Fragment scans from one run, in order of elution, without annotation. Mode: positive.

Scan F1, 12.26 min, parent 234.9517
{"ions": [[234.9540,59.28],[230.9896,7.73],[230.9300,8.95],[227.1803,10.31],[219.0502,8.01],[218.9347,13.57],[216.9398,40.70],[213.9140,11.94],[208.9258,18.04],[200.9456,7.06],[199.1800,14.93],[198.9312,54.00],[196.9315,7.73],[183.9770,8.55],[182.9430,8.82],[180.9221,11.13],[176.9062,9.09],[165.9364,7.73],[157.9364,7.32],[147.9249,9.77],[147.1313,8.01],[140.9155,16.28],[134.9455,12.89],[130.0894,7.32],[129.1057,8.95],[121.0847,19.95],[120.0816,100.00],[103.0523,18.59]]}

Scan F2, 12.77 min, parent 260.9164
{"ions": [[258.9279,7.76],[255.0907,7.14],[251.9097,8.01],[244.9444,17.24],[244.1353,32.03],[243.1344,100.00],[236.9584,13.17],[234.9526,9.97],[225.8993,7.51],[219.0852,10.10],[218.7646,8.01],[216.9430,9.73],[210.9437,7.39],[207.0352,8.25],[200.9518,8.50],[200.9309,7.51],[198.9268,8.13],[198.1300,9.36],[197.1300,51.22],[194.9092,10.22],[187.9182,7.76],[175.0912,8.99],[162.0082,8.25],[133.9825,20.32],[132.0973,19.58],[124.9722,7.26],[116.9641,13.55],[57.0532,9.85]]}

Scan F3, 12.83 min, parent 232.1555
{"ions": [[232.1545,100.00],[216.9443,8.27],[214.9149,2.98],[213.9370,3.77],[213.9150,3.77],[212.9190,5.49],[211.0177,2.98],[210.9434,3.57],[208.9239,3.24],[201.8818,4.04],[198.9308,13.70],[197.9802,4.83],[195.9448,3.18],[190.9426,3.70],[180.9189,4.76],[178.9205,6.22],[176.9169,4.10],[174.0826,7.28],[173.0803,27.20],[164.9205,3.38],[162.1136,3.31],[160.9120,5.10],[158.9236,2.85],[147.9124,3.38],[144.1031,7.75],[129.0733,3.11],[128.9555,3.70],[116.9340,4.17]]}

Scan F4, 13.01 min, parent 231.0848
{"ions": [[231.0843,100.00],[229.1553,30.88],[228.0738,6.59],[219.0646,6.48],[214.9138,8.10],[213.0104,6.26],[212.9200,4.53],[210.9294,6.16],[207.9946,6.91],[204.9053,4.86],[196.9404,4.86],[194.9117,13.17],[191.9440,11.02],[183.9488,6.70],[182.9337,12.63],[176.8966,9.72],[175.9261,11.23],[174.9387,6.16],[174.1089,4.53],[173.9362,6.26],[173.0761,7.56],[170.9280,4.64],[158.9287,4.64],[155.9172,6.48],[140.9154,4.10],[116.0710,21.17]]}

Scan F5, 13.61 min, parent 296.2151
{"ions": [[296.2151,100.00],[294.1277,7.57],[289.0764,7.37],[277.9059,7.57],[276.9088,9.01],[274.1946,5.94],[270.1050,6.04],[269.9198,6.45],[268.9138,7.06],[267.9200,9.93],[264.8865,7.27],[258.8919,7.17],[257.2547,6.55],[251.9017,9.93],[238.0892,5.94],[232.9296,12.89],[216.8928,6.04],[216.1177,7.17],[198.1985,10.75],[190.0282,6.24],[179.1419,6.55],[158.9284,7.57],[158.1176,7.17],[140.9176,11.67],[137.1287,6.14],[136.0609,44.63],[116.1022,10.54],[113.0606,6.55]]}

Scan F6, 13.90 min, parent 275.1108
{"ions": [[275.1108,52.54],[257.9711,8.85],[253.9396,7.64],[252.9641,23.60],[252.9308,12.34],[252.8921,8.58],[239.9528,13.94],[238.9272,9.11],[234.9513,94.48],[230.9307,12.07],[227.9508,8.31],[222.9084,7.37],[222.0414,9.65],[218.9362,8.72],[217.9399,16.49],[216.9417,100.00],[211.9064,8.85],[208.9231,12.07],[207.8915,7.78],[199.9310,18.63],[198.9299,80.96],[194.9044,10.46],[180.9455,20.51],[180.9249,13.54],[162.9339,18.36],[159.1064,14.34],[158.9275,13.00],[134.9404,7.91]]}

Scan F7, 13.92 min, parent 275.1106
{"ions": [[275.1109,100.00],[257.9702,12.48],[253.9566,5.71],[252.9720,11.80],[251.9071,4.72],[243.9251,4.87],[239.9550,5.86],[236.9469,7.00],[235.9510,11.41],[235.0678,4.64],[234.9538,90.33],[230.9357,6.01],[219.9245,4.64],[218.9367,6.70],[217.9442,7.99],[216.9412,53.17],[212.9232,5.33],[208.9264,6.77],[199.9326,14.84],[198.9309,96.97],[194.9149,6.24],[180.9553,6.70],[180.9383,6.16],[180.9188,7.84],[170.9595,5.40],[162.9389,8.83],[132.0799,4.57],[116.9306,6.01]]}

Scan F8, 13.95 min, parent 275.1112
{"ions": [[275.1108,100.00],[259.9749,2.08],[257.9684,3.77],[253.9362,2.33],[252.9534,3.34],[241.9417,2.29],[240.1361,2.08],[236.9526,2.54],[236.0960,2.04],[235.9535,2.85],[234.9510,33.64],[232.9205,2.11],[231.1130,2.15],[229.9167,3.24],[225.9246,2.25],[218.9414,3.20],[217.9463,3.34],[217.1039,2.25],[216.9403,33.84],[213.9281,2.85],[199.9284,5.57],[198.9319,24.45],[157.9223,2.01],[147.0200,2.04],[140.9122,2.33],[134.9408,5.95],[116.9342,3.24],[95.0570,2.01]]}

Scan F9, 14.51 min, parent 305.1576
{"ions": [[305.1565,100.00],[286.9262,5.19],[282.8934,4.83],[269.9136,4.83],[265.7572,6.84],[264.9076,11.20],[263.9007,7.78],[260.9130,10.73],[255.8755,10.97],[251.9254,7.55],[249.9069,7.07],[245.8979,9.44],[237.8956,11.55],[236.9185,7.20],[230.2857,6.72],[227.8890,4.83],[218.8851,7.90],[216.9072,9.67],[184.9432,9.44],[181.0679,7.43],[173.1223,7.43],[167.9859,6.72],[142.9104,7.20]]}

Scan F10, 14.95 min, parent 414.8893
{"ions": [[413.2142,7.92],[413.0041,5.46],[412.8951,6.19],[412.8627,5.19],[407.2029,6.92],[405.9161,5.46],[404.1797,5.64],[398.8623,5.55],[398.3497,5.28],[396.8778,5.82],[392.9166,5.91],[388.2099,5.37],[373.1915,6.28],[370.8777,5.55],[368.8560,5.37],[368.7728,5.19],[363.0534,5.73],[356.3535,5.91],[350.8607,7.64],[312.8340,5.00],[271.1385,5.73],[231.8969,5.28],[215.1403,11.10],[213.1790,6.01],[208.1503,15.47],[207.1500,100.00],[183.1089,4.46],[169.1399,5.37]]}

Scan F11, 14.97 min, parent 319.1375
{"ions": [[319.1367,100.00],[299.9059,2.79],[298.0962,6.34],[290.9148,4.18],[289.9151,3.69],[284.9072,4.46],[284.1024,3.97],[272.9190,4.67],[272.8813,4.04],[264.8705,5.92],[261.1368,14.34],[260.9139,3.48],[258.9252,4.04],[251.9083,6.41],[247.9095,4.25],[224.9131,2.72],[212.9224,4.25],[194.9099,3.97],[153.9483,4.11],[139.8237,3.97]]}

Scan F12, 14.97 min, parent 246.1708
{"ions": [[246.1720,100.00],[230.9291,6.29],[223.9230,12.67],[221.9343,5.74],[204.9299,6.50],[203.9113,7.04],[195.9106,5.53],[194.9060,12.78],[189.0840,7.37],[187.0967,25.68],[185.9008,10.62],[179.9358,6.18],[176.9083,6.61],[173.9273,4.77],[169.1245,6.29],[167.9064,6.72],[166.9443,6.18],[164.9442,6.93],[155.9209,6.93],[138.9694,6.50]]}

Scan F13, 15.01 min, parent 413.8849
{"ions": [[413.8803,9.73],[412.2455,6.69],[411.2648,10.64],[407.8882,9.01],[396.8709,6.69],[396.2299,6.89],[379.2229,8.21],[361.2077,6.79],[357.8596,9.01],[357.3713,6.18],[349.9168,6.69],[340.8432,6.18],[334.8760,6.48],[331.6823,6.08],[328.2156,7.50],[312.0610,6.18],[300.8794,8.72],[278.1083,7.29],[262.1436,6.69],[260.0829,7.20],[244.1601,6.99],[227.0605,6.48],[208.1505,23.80],[207.1508,100.00],[171.1064,6.38],[162.2085,6.18],[143.1270,6.59],[129.0998,6.08]]}

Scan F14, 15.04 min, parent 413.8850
{"ions": [[413.8820,41.46],[408.2155,14.60],[407.8749,25.00],[397.8721,10.66],[380.1127,9.21],[367.7424,8.95],[360.8660,12.10],[355.1608,11.98],[351.2038,10.39],[338.8878,8.95],[322.1892,9.47],[284.8498,9.34],[260.0777,10.13],[229.1159,9.61],[224.1519,11.45],[223.1519,13.42],[209.1018,19.08],[208.1526,23.02],[207.1496,100.00],[203.0650,30.00],[181.1119,9.21],[175.0722,10.39],[157.0612,16.97],[143.1183,15.26],[129.1034,22.63],[120.0785,8.69],[115.0515,10.79],[110.0701,16.32]]}

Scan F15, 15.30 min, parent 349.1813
{"ions": [[349.1848,100.00],[347.1587,7.74],[330.8918,6.07],[329.1056,8.09],[326.8623,7.26],[320.8842,6.07],[318.9071,7.38],[314.8755,9.17],[313.9316,7.50],[313.8799,7.03],[310.0270,7.86],[305.2152,6.79],[300.8939,8.81],[296.9915,6.79],[293.8752,7.03],[290.8905,8.93],[286.8799,6.90],[281.8825,9.28],[277.8494,6.07],[264.8956,5.36],[261.9182,5.12],[260.9047,7.50],[254.0441,7.26],[252.9133,5.83],[218.8920,8.09],[214.9122,9.88],[192.9854,7.03],[192.0283,6.90]]}

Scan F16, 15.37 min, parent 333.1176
{"ions": [[333.1140,100.00],[317.9251,12.18],[304.8851,8.16],[303.8654,7.24],[302.3287,7.13],[299.9243,6.32],[297.8998,6.90],[295.9472,6.78],[294.9174,19.89],[293.8783,6.55],[290.8878,5.29],[289.9045,6.78],[281.9078,7.59],[276.9143,9.89],[275.1093,17.93],[273.8826,6.09],[273.0957,6.78],[272.2487,7.35],[270.9514,6.67],[258.8899,12.41],[256.9323,6.78],[256.0853,6.78],[250.9134,7.13],[231.0541,5.29],[228.8939,7.35],[215.8923,6.55],[208.0518,7.13],[171.0114,6.78]]}

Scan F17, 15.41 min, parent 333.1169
{"ions": [[333.1167,100.00],[331.0086,1.57],[330.8820,1.68],[305.8928,1.70],[299.9224,1.68],[299.8615,1.68],[299.0813,1.70],[298.8994,2.44],[294.9226,4.69],[277.9223,1.70],[277.8969,2.15],[276.9062,4.75],[276.1179,3.04],[275.1086,12.04],[272.2522,1.63],[269.1678,1.63],[264.8765,2.20],[258.8989,1.97],[254.8639,2.41],[252.8888,1.63],[246.0956,1.63],[242.8765,1.60],[224.8905,2.23],[217.0956,2.18],[215.8994,1.78],[201.1084,1.63],[172.0034,1.68],[110.9838,1.65]]}

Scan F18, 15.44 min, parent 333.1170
{"ions": [[333.1151,100.00],[312.9364,1.13],[303.9108,1.15],[294.9160,2.86],[290.9924,1.20],[290.8871,1.60],[286.8946,1.86],[279.8902,1.26],[276.9091,2.90],[276.1102,3.66],[275.1091,17.65],[275.0213,1.18],[273.0927,1.17],[272.8784,1.24],[266.3151,1.13],[262.9079,1.18],[259.8819,1.13],[258.9568,1.13],[258.8948,3.68],[254.8703,1.13],[254.1518,1.09],[245.8849,1.11],[235.9099,1.09],[227.8877,1.33],[217.1041,3.61],[198.9155,1.15],[193.2341,1.31],[110.0735,1.82]]}

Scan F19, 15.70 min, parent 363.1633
{"ions": [[363.1626,100.00],[346.8804,6.37],[343.1472,4.37],[336.9336,5.48],[329.8868,4.15],[325.0063,5.04],[324.2218,4.74],[319.8694,4.44],[317.2307,5.18],[314.0227,4.37],[313.3607,4.89],[306.1563,5.41],[305.1598,20.52],[300.8543,4.22],[299.9172,4.82],[297.7075,4.67],[294.8708,4.74],[291.8633,4.07],[282.8914,4.82],[281.8542,4.67],[278.8751,4.22],[272.8985,4.22],[271.9338,4.30],[231.1702,4.52],[226.1590,4.59],[217.1193,5.63],[188.0733,4.59],[129.0969,4.52]]}

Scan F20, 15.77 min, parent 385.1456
{"ions": [[385.1456,100.00],[383.1160,5.74],[360.8744,7.14],[359.8625,5.91],[346.8988,7.87],[345.1439,4.84],[336.9121,6.15],[336.1828,5.00],[333.3638,5.58],[331.3777,5.41],[320.0015,5.09],[317.1503,6.48],[311.8680,5.17],[310.8853,11.65],[301.8453,5.09],[300.8911,7.55],[299.9034,4.76],[294.9156,4.76],[283.9077,4.76],[283.1024,5.09],[282.8832,5.83],[281.8936,7.22],[279.8890,4.92],[272.8849,7.63],[264.8721,6.40],[230.9359,5.50],[224.9025,4.84],[165.0532,6.40]]}

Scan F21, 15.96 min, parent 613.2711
{"ions": [[613.2670,47.02],[440.2490,2.71],[439.2452,3.11],[438.2370,20.09],[438.1707,2.14],[437.2347,100.00],[429.9489,2.19],[420.4888,2.02],[182.1344,2.25]]}

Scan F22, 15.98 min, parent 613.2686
{"ions": [[613.2670,54.05],[439.2361,5.26],[438.3183,2.14],[438.2403,18.32],[437.2368,100.00]]}

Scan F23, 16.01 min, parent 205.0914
{"ions": [[205.0911,100.00],[200.9537,9.88],[192.9563,10.63],[191.9420,6.37],[189.0632,5.37],[184.9736,8.62],[183.0761,22.75],[182.9835,5.25],[174.9783,5.87],[174.9404,7.25],[166.9572,11.25],[164.9707,7.75],[164.9192,5.62],[163.9550,7.75],[163.0267,5.50],[161.0662,7.37],[155.9733,5.37],[154.9439,8.62],[150.9586,7.87],[145.0207,9.63],[117.0374,7.50],[100.9937,9.75],[97.9927,7.62]]}

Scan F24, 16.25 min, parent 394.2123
{"ions": [[394.2174,100.00],[377.9024,26.20],[368.8875,24.35],[367.9093,24.72],[354.8678,38.73],[352.8820,27.66],[351.8968,24.72],[350.8570,29.88],[350.0011,23.98],[343.9540,24.72],[341.2091,25.09],[338.8748,23.23],[336.8758,28.40],[331.2106,23.98],[320.8692,27.29],[318.8204,24.35],[317.9380,27.29],[292.8965,23.98],[271.9042,21.76],[268.1800,22.13],[261.1528,24.35],[247.0882,47.21],[233.0672,37.99],[221.0695,26.57],[205.9208,22.49],[189.0424,27.29],[177.0437,46.47],[159.0314,32.11]]}

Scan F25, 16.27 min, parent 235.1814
{"ions": [[235.1813,100.00],[232.9168,3.41],[230.9341,6.07],[223.9241,4.64],[221.9270,3.96],[218.9406,3.00],[217.9304,4.78],[217.8652,4.43],[216.9404,15.15],[216.0269,4.03],[214.9172,4.50],[213.9247,6.34],[213.1178,4.43],[208.9167,3.55],[203.9149,4.50],[199.9307,3.00],[198.9309,13.10],[195.9198,3.89],[194.8993,3.62],[192.9357,2.80],[191.9387,3.34],[185.9067,3.68],[180.9245,7.16],[175.9367,4.09],[173.9268,2.87],[160.9069,4.84],[157.0170,4.03]]}

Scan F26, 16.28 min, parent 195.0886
{"ions": [[195.0884,15.66],[185.9339,6.12],[182.9347,6.71],[180.0019,4.95],[177.0604,5.30],[174.9804,11.90],[168.0550,100.00],[165.9464,7.42],[164.9236,6.71],[163.0289,9.07],[159.0489,14.72],[156.9657,13.20],[155.0446,18.14],[146.0427,10.36],[145.0117,4.59],[139.0530,14.14],[138.9619,16.96],[138.0711,10.25],[136.9448,9.42],[133.0345,8.01],[126.0412,8.13],[124.9945,6.83],[123.0393,8.83],[120.9537,17.43],[117.0379,12.01],[104.0280,7.18],[100.9888,4.95]]}

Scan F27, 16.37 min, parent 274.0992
{"ions": [[274.1026,10.27],[267.0583,9.73],[262.9151,13.15],[261.9312,9.18],[260.9063,8.63],[257.9630,11.51],[252.9645,26.29],[251.9168,16.44],[250.9355,9.04],[246.9292,8.08],[242.9154,13.70],[241.8860,7.95],[239.9543,12.46],[235.9555,7.95],[235.0891,9.18],[234.9527,86.96],[225.9052,8.22],[224.9006,8.36],[217.9436,10.69],[216.9409,100.00],[214.9391,7.95],[212.9234,9.04],[199.9300,14.38],[198.9318,69.34],[182.9480,8.36],[180.9469,12.46],[153.9233,8.76],[140.9201,9.73]]}

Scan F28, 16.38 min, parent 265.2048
{"ions": [[265.2033,100.00],[251.9040,4.90],[244.9388,8.78],[244.1822,23.61],[243.9496,7.61],[236.1894,7.23],[235.1769,23.74],[234.9946,7.35],[234.9423,12.26],[233.9159,8.13],[232.9632,8.91],[231.9199,7.48],[230.9286,13.55],[221.9661,4.90],[218.8994,6.97],[216.9424,8.91],[216.9234,8.26],[214.1656,5.81],[207.1671,22.07],[206.1723,6.58],[203.9122,6.45],[198.1597,8.26],[196.9073,7.48],[194.9081,6.45],[185.9096,12.77],[180.9482,6.58]]}

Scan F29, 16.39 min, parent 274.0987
{"ions": [[258.9629,8.56],[257.9698,28.59],[250.9103,9.14],[239.9552,10.74],[239.9328,16.83],[235.0037,8.27],[234.9519,71.00],[226.9252,8.71],[226.8952,9.14],[224.9261,9.00],[224.8826,9.58],[222.9188,9.44],[221.9230,16.98],[217.9417,20.03],[216.9396,68.80],[214.9192,12.34],[212.9188,8.27],[208.0919,8.42],[200.9383,9.29],[199.9326,16.83],[199.1004,8.27],[198.9312,100.00],[180.9517,27.71],[180.9118,11.47],[175.9365,8.56],[168.9250,11.61],[158.9032,8.71],[134.9456,11.76]]}

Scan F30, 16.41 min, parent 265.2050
{"ions": [[265.2044,100.00],[256.1979,5.67],[245.1840,4.73],[244.9418,4.24],[244.1781,18.05],[236.1770,5.83],[235.1735,16.41],[228.9281,4.46],[219.9274,3.36],[219.8773,3.63],[216.9370,4.79],[215.1752,7.10],[214.1717,11.06],[213.1728,3.80],[212.9203,5.12],[207.1680,7.54],[203.9153,3.52],[199.9373,4.68],[198.1571,17.11],[192.9041,5.45],[188.1417,4.35],[185.9028,3.52],[180.9521,5.34],[179.1443,3.47],[145.1021,3.91],[134.9421,5.06],[126.1148,3.41],[112.1135,3.36]]}

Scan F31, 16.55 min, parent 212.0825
{"ions": [[212.0811,100.00],[200.9534,6.02],[194.9478,7.62],[194.9118,10.83],[190.0625,6.52],[189.0411,12.04],[183.0778,20.86],[182.9439,8.03],[168.0504,6.32],[164.9218,6.02],[161.0646,18.55],[154.9537,13.04],[152.9532,6.32],[148.9406,7.22],[145.0165,9.03],[142.9897,6.02],[139.0493,13.84],[133.9796,22.27],[128.9840,6.02],[126.0449,6.02],[124.9750,18.46],[118.9353,7.02],[116.9662,6.22],[115.9659,21.26],[106.9603,13.34],[97.9586,12.54],[88.9521,12.13],[82.0040,6.22]]}

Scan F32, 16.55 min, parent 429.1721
{"ions": [[429.1719,100.00],[427.1448,11.60],[401.8564,7.73],[394.8374,6.30],[393.8229,5.90],[378.9081,6.00],[374.3394,6.41],[373.3792,8.04],[360.8819,6.51],[351.8651,5.80],[350.1171,6.00],[348.8586,6.51],[343.4018,6.20],[339.8670,6.30],[336.8820,5.70],[331.8630,5.90],[327.1403,8.65],[319.3652,6.71],[314.8475,5.09],[304.8680,6.30],[287.1493,5.80],[281.9781,7.12],[279.0846,6.20],[251.9110,5.09],[239.0776,11.09],[226.9343,6.51],[213.1595,4.98],[151.0309,5.70]]}

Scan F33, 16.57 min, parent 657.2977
{"ions": [[657.3065,75.20],[614.5843,8.95],[599.6056,6.89],[548.8140,5.44],[528.4482,6.53],[491.9202,6.89],[482.2709,34.35],[481.2541,100.00],[413.2943,7.14],[382.8343,7.14]]}

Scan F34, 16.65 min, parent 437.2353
{"ions": [[437.2391,100.00],[421.1112,8.95],[408.8207,8.09],[405.8557,7.35],[401.2032,7.60],[400.8012,7.11],[396.8835,15.08],[391.8586,7.23],[390.8537,9.31],[382.8579,7.23],[381.8511,7.11],[379.8659,11.40],[378.8647,9.80],[376.8674,7.60],[363.2160,7.60],[361.9214,7.72],[360.8755,13.11],[360.8499,6.01],[360.3797,7.35],[350.8616,7.72],[348.1967,7.11],[342.8435,8.33],[328.1972,7.97],[325.6523,6.98],[314.8595,12.99],[296.8683,9.19],[242.0811,7.23],[199.1147,7.48]]}

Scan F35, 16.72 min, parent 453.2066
{"ions": [[453.2094,100.00],[451.3343,8.25],[446.8770,9.70],[432.8886,10.27],[431.8098,8.54],[425.8528,8.25],[414.8542,10.42],[413.2867,10.13],[396.8614,13.60],[396.8333,9.70],[391.1529,9.26],[388.1686,6.95],[378.8559,12.01],[374.8561,11.29],[366.8659,7.24],[358.8236,6.80],[349.8905,8.69],[349.1546,9.99],[345.8341,8.83],[331.3636,6.80],[327.8949,9.26],[320.1191,8.39],[301.2931,9.12],[244.8761,8.97],[212.0338,10.71],[173.1344,8.39],[136.0808,8.83],[110.0705,12.16]]}

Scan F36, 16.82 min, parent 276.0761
{"ions": [[257.9656,14.56],[256.0822,7.54],[252.9647,18.73],[252.9288,6.24],[244.9117,5.98],[243.9064,5.85],[239.9585,5.72],[236.9549,10.02],[235.9478,11.83],[234.9519,61.52],[233.1544,7.41],[218.9387,5.59],[217.9398,26.27],[216.9418,68.65],[215.8912,11.71],[212.9208,5.85],[198.9316,100.00],[196.9226,8.84],[195.9132,5.85],[194.9123,8.97],[180.9545,21.97],[180.7924,7.41],[174.8912,7.67],[166.0810,9.23],[160.9093,8.58],[140.9202,5.59],[134.9446,13.13],[92.0244,5.98]]}

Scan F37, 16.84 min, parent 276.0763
{"ions": [[265.9292,6.00],[258.9713,8.56],[257.9684,18.70],[253.9169,5.41],[252.9584,6.20],[239.9595,11.61],[236.9445,7.58],[234.9537,70.75],[227.9047,5.81],[224.9012,5.41],[218.9399,10.83],[217.9444,5.81],[216.9426,100.00],[215.9072,6.30],[214.9151,6.79],[212.9163,5.91],[200.9298,13.18],[199.9303,9.84],[198.9303,64.65],[197.0251,6.00],[187.1152,5.71],[180.9496,7.28],[162.9362,8.47],[158.9209,9.06],[144.8851,6.30],[134.9442,8.27],[120.0981,5.61],[109.9892,5.71]]}

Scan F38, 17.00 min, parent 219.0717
{"ions": [[219.0706,100.00],[200.0072,8.68],[197.0605,8.68],[196.0681,7.61],[191.0726,10.28],[190.0694,32.84],[184.9564,7.48],[181.0626,19.23],[180.9620,8.41],[176.9931,7.07],[172.9534,7.75],[168.0545,17.90],[164.9213,7.07],[162.9328,11.75],[161.0674,15.09],[159.0488,11.21],[152.0641,7.88],[146.0406,6.94],[139.0536,14.01],[134.9414,12.95],[133.0362,9.88],[130.0478,9.21],[126.0443,19.36],[117.0407,8.01],[115.0081,10.41],[111.0212,7.75],[104.0299,8.28],[103.0426,7.88]]}

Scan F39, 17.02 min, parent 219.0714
{"ions": [[219.0689,100.00],[216.9514,4.79],[216.9124,3.45],[198.9394,6.07],[193.9554,5.51],[191.9461,3.51],[191.0700,3.68],[190.0641,23.23],[189.0404,3.85],[185.9037,3.51],[182.9448,3.56],[182.0658,3.51],[181.0619,11.76],[168.0536,15.43],[163.0340,5.24],[161.0640,10.19],[152.0630,3.45],[146.0390,5.57],[145.0155,6.57],[139.0491,7.02],[133.0228,3.51],[126.0427,4.74],[117.0393,6.35],[115.0067,5.18],[114.9720,5.07],[111.0216,3.68],[110.0311,3.34],[100.9940,4.68]]}

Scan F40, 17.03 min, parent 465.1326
{"ions": [[465.1330,100.00],[460.5396,7.99],[431.0030,8.12],[428.8636,12.81],[428.8340,10.19],[415.4008,7.99],[411.3636,8.12],[409.1570,7.99],[407.3133,8.68],[404.9136,9.64],[394.7138,9.64],[389.9649,7.99],[374.1313,7.99],[363.0911,9.64],[359.8713,12.40],[357.8846,8.40],[352.8890,9.78],[341.1289,11.16],[334.2005,8.26],[327.1452,8.12],[319.0637,8.54],[317.8880,8.95],[311.8804,7.99],[254.1161,7.85],[243.9055,8.68],[238.0912,8.26],[210.1210,8.40],[125.0741,7.85]]}

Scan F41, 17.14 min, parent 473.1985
{"ions": [[473.1974,100.00],[471.2078,5.79],[468.8938,6.47],[450.8275,6.27],[449.8302,4.82],[446.5029,6.66],[432.8128,5.50],[420.4914,5.79],[407.4392,5.79],[404.1713,5.60],[404.0794,5.79],[395.8872,4.82],[394.8568,4.82],[389.3527,5.50],[371.1674,6.08],[369.8842,5.69],[365.8575,6.76],[354.1985,5.69],[347.7109,5.79],[346.3703,5.69],[345.8303,6.37],[322.8672,5.69],[315.1410,7.82],[296.1186,7.04],[283.1211,6.66],[281.8982,6.37],[239.0974,4.34],[195.0863,4.63]]}

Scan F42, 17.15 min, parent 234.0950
{"ions": [[234.0943,100.00],[221.9184,5.66],[216.9399,26.73],[214.9260,7.52],[214.9074,10.03],[212.9707,6.22],[212.0841,10.31],[205.0900,18.95],[203.0673,6.22],[198.9279,14.21],[191.9374,7.34],[188.9745,5.85],[183.0762,16.25],[182.9355,10.03],[174.0665,10.58],[173.9269,6.13],[172.9372,6.31],[166.9647,5.66],[165.9285,5.66],[161.0647,15.88],[152.0616,11.05],[146.9142,5.94],[145.0198,12.26],[139.0512,7.80],[132.9038,6.78],[126.0447,6.04],[125.0323,5.85],[117.0157,5.57]]}

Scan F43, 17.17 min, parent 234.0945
{"ions": [[234.0956,100.00],[230.9292,8.83],[220.9874,6.67],[216.9718,7.85],[216.9432,21.89],[212.9653,7.95],[212.9241,9.91],[205.0908,25.71],[203.0655,10.11],[198.9316,18.44],[196.0871,6.67],[195.9334,6.48],[194.9061,8.15],[191.9526,7.65],[183.0774,21.79],[173.9297,10.11],[168.9286,7.75],[163.0299,11.38],[161.0635,18.35],[158.9302,7.07],[148.0634,6.38],[145.0198,7.17],[139.0528,20.80],[134.9468,9.72],[130.0489,9.32],[126.0479,8.93],[117.0566,6.87],[95.0300,6.67]]}

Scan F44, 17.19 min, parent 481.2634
{"ions": [[481.2621,100.00],[453.0211,2.22],[443.8354,2.33],[441.0587,2.62],[432.8780,2.98],[432.1321,2.65],[427.4914,2.14],[424.8592,2.29],[414.1602,2.18],[410.1766,2.22],[396.1978,2.18],[395.4740,2.33],[391.2041,2.25],[387.8611,2.07],[379.4039,2.80],[372.2050,2.36],[343.1038,2.51],[337.8509,2.22],[312.8373,2.11],[310.9029,3.02],[306.8709,2.29],[279.0749,2.43],[277.8475,2.07],[256.9104,2.40],[245.1534,2.07],[183.1181,1.85],[136.0808,2.83],[118.0849,2.29]]}

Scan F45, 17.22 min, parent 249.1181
{"ions": [[249.1152,100.00],[239.8963,7.50],[235.7392,7.75],[234.9400,9.02],[228.9528,6.23],[227.1012,12.20],[216.9442,11.44],[212.9323,7.62],[210.9406,9.53],[201.0467,7.37],[199.0812,8.01],[198.9213,5.97],[194.9033,7.62],[191.9439,8.39],[189.0432,10.93],[183.0801,6.86],[180.8890,8.13],[174.0617,8.51],[167.9106,6.35],[164.9256,7.75],[163.9639,6.10],[162.9347,5.84],[161.0609,8.26],[156.9149,8.76],[154.9538,7.24],[146.9118,7.75],[127.9423,6.73],[121.0303,7.88]]}

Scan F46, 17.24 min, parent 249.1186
{"ions": [[249.1179,100.00],[235.8701,5.33],[233.0685,6.57],[232.9300,5.23],[227.1031,9.05],[216.9424,5.68],[214.9571,4.70],[214.9159,6.03],[205.9414,4.17],[202.9312,4.53],[201.9438,10.74],[200.9406,4.35],[197.9353,5.06],[191.9424,6.39],[189.0393,9.76],[183.1175,6.12],[183.0801,13.05],[182.9315,5.15],[173.9445,5.41],[173.9137,6.30],[163.9658,4.53],[161.0665,8.25],[154.9660,5.86],[145.0179,8.25],[139.0605,7.19],[137.0540,5.23],[134.9397,5.23],[134.0337,5.41]]}

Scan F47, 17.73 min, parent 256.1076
{"ions": [[256.1078,100.00],[247.0817,7.39],[239.9597,10.57],[236.9476,9.64],[234.9554,21.98],[233.0748,8.14],[232.9261,9.64],[230.9300,13.38],[227.0993,9.82],[225.0913,6.46],[224.9439,7.11],[223.9342,6.83],[221.9246,8.14],[218.9393,7.76],[216.9359,24.04],[214.9216,11.32],[212.9228,9.92],[205.0898,17.68],[204.9122,8.23],[203.9191,7.76],[198.9337,25.44],[194.9117,14.69],[193.0780,9.36],[189.0465,8.23],[183.0761,15.62],[161.0655,7.29],[139.0521,10.66],[138.0448,11.98]]}

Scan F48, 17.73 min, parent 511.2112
{"ions": [[511.2057,100.00],[509.1589,13.85],[497.4512,5.78],[484.8360,4.09],[479.7690,5.68],[479.2901,6.78],[474.8162,7.98],[456.8160,3.79],[454.2672,5.68],[453.1766,8.37],[430.4096,6.48],[429.8489,5.88],[427.7823,5.68],[422.8706,5.88],[418.8311,5.58],[409.1672,7.28],[392.7912,6.98],[377.8229,6.28],[372.2157,6.68],[365.8533,5.78],[350.0050,5.78],[321.8922,6.08],[314.8485,7.28],[291.1062,6.68],[234.0623,3.89],[233.0674,8.67],[208.0478,4.39],[189.0416,10.47]]}

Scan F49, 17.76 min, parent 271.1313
{"ions": [[271.1284,100.00],[261.0851,6.41],[251.9099,16.09],[249.1178,16.98],[244.8996,7.09],[235.9280,6.86],[233.9109,7.54],[233.0666,16.20],[230.8957,6.63],[227.1066,6.30],[223.9165,6.41],[218.9320,6.75],[216.9314,6.41],[214.9175,5.74],[212.9148,7.76],[207.9113,6.75],[207.0543,8.78],[203.9206,9.90],[198.9256,6.52],[194.9093,5.74],[189.0445,14.17],[185.9075,9.45],[183.0723,7.42],[175.0558,5.62],[174.0807,10.13],[161.0611,7.31],[145.0185,6.98],[139.0523,5.74]]}

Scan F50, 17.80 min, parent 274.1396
{"ions": [[274.1400,48.83],[272.1349,12.26],[271.1326,11.13],[261.9217,6.23],[257.9670,22.47],[252.9618,9.50],[251.9132,10.42],[242.9050,12.05],[239.9616,16.24],[235.9476,8.07],[234.9526,78.66],[232.9343,7.56],[230.9373,10.62],[228.1163,7.56],[225.9536,7.35],[222.9254,7.15],[217.9478,8.07],[216.9417,100.00],[215.8878,6.95],[214.9172,14.50],[210.9159,6.23],[200.0052,7.66],[198.9323,87.26],[187.9170,6.43],[185.9291,6.23],[176.0858,6.64],[162.9398,7.56],[134.9460,9.30]]}

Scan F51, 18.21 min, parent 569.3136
{"ions": [[569.3092,100.00],[565.6746,4.99],[548.7701,5.24],[513.1942,8.98],[507.4727,7.98],[495.8824,8.11],[494.1176,7.98],[489.4973,7.73],[472.9132,7.73],[472.0576,7.48],[470.7678,5.11],[429.7455,7.10],[421.7901,7.23],[383.2110,7.35],[260.9916,8.23]]}

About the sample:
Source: Homo sapiens
Mass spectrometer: maXis
Study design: Metabolomics of human cystic fibrosis lung tissue samples analysed by mass spectrometry.
Sample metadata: material: lung tissue; method: maXis instrument; clinical group: cystic fibrosis
Data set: CysticFibrosis LungTissue
Repository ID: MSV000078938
